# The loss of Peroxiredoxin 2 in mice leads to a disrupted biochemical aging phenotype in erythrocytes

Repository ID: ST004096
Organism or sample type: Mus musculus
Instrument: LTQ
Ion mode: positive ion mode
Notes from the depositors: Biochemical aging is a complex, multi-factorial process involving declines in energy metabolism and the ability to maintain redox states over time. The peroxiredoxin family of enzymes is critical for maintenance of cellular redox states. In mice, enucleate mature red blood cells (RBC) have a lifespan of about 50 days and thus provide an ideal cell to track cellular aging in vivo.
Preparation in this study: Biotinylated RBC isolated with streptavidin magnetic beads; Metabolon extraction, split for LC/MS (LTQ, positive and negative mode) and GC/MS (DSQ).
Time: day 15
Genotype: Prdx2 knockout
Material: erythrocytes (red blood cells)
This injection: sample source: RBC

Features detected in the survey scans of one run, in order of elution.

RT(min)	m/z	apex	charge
0.18	329.2	7.2e3	-
0.41	394.4	1.8e4	-
0.53	150.3	4.5e4	-
0.53	164.9	4.5e4	-
0.53	234.1	3.5e4	-
0.53	120.1	1.3e4	-
0.53	369.3	9.2e3	-
0.54	394.5	2.7e4	-
0.54	136.3	2.2e4	-
0.54	179.0	1.6e4	-
0.54	138.1	1.6e4	-
0.55	119.0	5.2e4	-
0.55	139.0	2.8e4	-
0.57	133.1	6.2e4	1
0.58	146.3	3.8e4	-
0.58	288.9	1.0e4	-
0.58	237.1	1.0e4	-
0.58	301.3	9.8e3	-
0.58	372.9	9.7e3	-
0.58	576.5	7.3e3	-
0.59	298.2	3.4e4	1
0.59	273.1	1.1e4	-
0.59	356.8	1.0e4	-
0.59	305.0	9.3e3	-
0.59	492.7	7.2e3	-
0.60	239.2	1.7e4	-
0.60	244.0	1.3e4	-
0.60	514.7	5.3e4	-
0.60	173.1	3.3e4	-
0.60	362.8	2.6e4	-
0.60	752.6	1.8e4	-
0.60	294.3	1.2e4	-
0.60	448.8	9.3e3	-
0.61	417.4	2.9e4	-
0.61	718.6	1.8e4	-
0.61	327.8	1.8e4	-
0.61	188.2	1.4e4	-
0.61	311.9	1.3e4	-
0.61	951.2	8.5e3	-
0.61	985.4	8.4e3	-
